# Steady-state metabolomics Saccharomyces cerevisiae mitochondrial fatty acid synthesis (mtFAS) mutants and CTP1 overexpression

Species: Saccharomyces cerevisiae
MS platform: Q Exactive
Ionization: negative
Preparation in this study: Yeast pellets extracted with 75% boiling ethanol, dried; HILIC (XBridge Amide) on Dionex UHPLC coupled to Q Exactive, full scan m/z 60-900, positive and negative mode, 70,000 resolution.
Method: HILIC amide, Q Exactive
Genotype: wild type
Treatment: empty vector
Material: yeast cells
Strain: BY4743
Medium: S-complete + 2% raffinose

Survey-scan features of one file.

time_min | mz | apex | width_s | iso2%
1.80 | 135.971 | 3.0e6 | 4 | -
1.81 | 331.228 | 5.4e6 | 2 | -
1.81 | 279.233 | 1.2e7 | 3 | -
1.81 | 695.453 | 8.5e6 | 4 | -
1.81 | 267.233 | 5.1e6 | 4 | -
1.81 | 253.231 | 4.5e6 | 1 | -
1.81 | 313.217 | 4.4e6 | 1 | -
1.81 | 297.047 | 4.1e6 | 3 | -
1.81 | 615.354 | 3.8e6 | 4 | -
1.81 | 417.322 | 3.6e6 | 1 | -
1.81 | 695.312 | 3.5e6 | 1 | -
1.82 | 210.079 | 9.9e6 | 5 | -
1.82 | 222.079 | 3.2e6 | 4 | -
1.82 | 249.090 | 3.2e6 | 4 | -
1.82 | 212.058 | 3.1e6 | 4 | -
1.83 | 257.240 | 9.8e6 | 4 | -
1.83 | 248.080 | 5.1e6 | 3 | -
1.83 | 211.134 | 3.8e6 | 4 | -
1.83 | 413.124 | 3.6e6 | 4 | -
1.83 | 225.025 | 3.5e6 | 5 | -
1.83 | 104.026 | 3.4e6 | 4 | -
1.84 | 628.470 | 8.4e6 | 2 | 30
1.84 | 253.200 | 8.0e6 | 5 | -
1.84 | 613.338 | 5.1e6 | 3 | -
1.84 | 224.028 | 4.0e6 | 5 | -
1.84 | 254.207 | 3.5e6 | 5 | -
1.84 | 627.153 | 3.3e6 | 6 | -
1.84 | 158.047 | 6.2e6 | 2 | -
1.84 | 117.021 | 4.9e6 | 2 | -
1.84 | 108.021 | 3.8e6 | 2 | -
1.84 | 146.056 | 3.3e6 | 2 | -
1.85 | 134.036 | 1.6e7 | 4 | -
1.85 | 183.068 | 9.8e6 | 3 | -
1.85 | 318.255 | 8.1e6 | 2 | -
1.85 | 82.030 | 6.2e6 | 2 | -
1.85 | 120.021 | 5.3e6 | 2 | -
1.85 | 115.030 | 5.1e6 | 2 | -
1.85 | 241.085 | 3.0e6 | 3 | -
1.85 | 184.063 | 1.1e7 | 2 | -
1.85 | 89.015 | 1.1e7 | 4 | -
1.85 | 155.037 | 1.0e7 | 2 | -
1.85 | 169.052 | 1.0e7 | 2 | -
1.85 | 196.063 | 9.3e6 | 2 | -
1.85 | 214.074 | 7.0e6 | 3 | -
1.85 | 143.037 | 6.7e6 | 2 | -
1.85 | 95.025 | 5.8e6 | 3 | -
1.85 | 292.228 | 5.1e6 | 3 | -
1.85 | 224.094 | 4.7e6 | 4 | -
1.85 | 190.074 | 4.6e6 | 3 | -
1.85 | 205.073 | 4.5e6 | 3 | -
1.85 | 181.052 | 4.3e6 | 2 | -
1.85 | 243.100 | 4.3e6 | 1 | -
1.85 | 130.046 | 4.0e6 | 3 | -
1.85 | 229.084 | 3.8e6 | 5 | -
1.85 | 226.073 | 3.5e6 | 3 | -
1.85 | 310.239 | 3.5e6 | 4 | -
1.85 | 251.105 | 3.4e6 | 7 | -
1.85 | 148.063 | 3.3e6 | 5 | -
1.85 | 235.074 | 3.0e6 | 4 | -
1.85 | 144.044 | 2.9e6 | 4 | -
1.85 | 187.074 | 2.9e6 | 5 | -
1.86 | 110.976 | 1.3e7 | 1 | -
1.86 | 239.060 | 1.3e7 | 4 | -
1.86 | 126.905 | 7.0e6 | 2 | -
1.86 | 124.992 | 6.8e6 | 7 | -
1.87 | 285.207 | 1.4e7 | 4 | -
1.87 | 267.196 | 1.1e7 | 4 | -
1.87 | 283.191 | 8.1e6 | 2 | -
1.87 | 241.217 | 6.8e6 | 4 | -
1.87 | 171.103 | 5.2e6 | 5 | -
1.87 | 251.202 | 4.4e6 | 4 | -
1.87 | 513.122 | 9.2e6 | 5 | -
1.87 | 314.216 | 4.4e6 | 3 | -
1.87 | 341.270 | 3.6e6 | 5 | -
1.87 | 421.273 | 3.0e6 | 3 | -
1.88 | 320.050 | 4.9e6 | 1 | -
1.88 | 393.241 | 3.6e6 | 4 | -
1.88 | 239.202 | 1.1e7 | 3 | -
1.88 | 340.228 | 4.2e6 | 5 | -
1.89 | 670.441 | 1.5e7 | 5 | -
1.89 | 279.124 | 8.0e6 | 6 | -
1.89 | 683.416 | 5.3e6 | 2 | -
1.89 | 74.160 | 4.8e6 | 4 | -
1.89 | 499.364 | 3.9e6 | 4 | -
1.89 | 430.194 | 3.6e6 | 7 | -
1.89 | 83.025 | 1.6e7 | 2 | -
1.89 | 641.405 | 1.5e7 | 2 | 12
1.89 | 445.187 | 4.2e6 | 2 | -
1.89 | 493.244 | 3.1e6 | 3 | -
1.90 | 110.958 | 9.0e6 | 5 | -
1.90 | 272.231 | 4.6e6 | 3 | -
1.90 | 133.066 | 4.5e6 | 4 | -
1.90 | 249.150 | 3.8e6 | 4 | -
1.90 | 431.301 | 3.6e6 | 3 | -
1.90 | 213.186 | 3.4e6 | 4 | -
1.90 | 395.211 | 3.2e6 | 2 | -
1.90 | 440.208 | 3.2e6 | 3 | -
1.90 | 165.056 | 3.1e6 | 5 | -
1.90 | 514.125 | 3.0e6 | 4 | -
1.90 | 433.012 | 3.0e6 | 5 | -
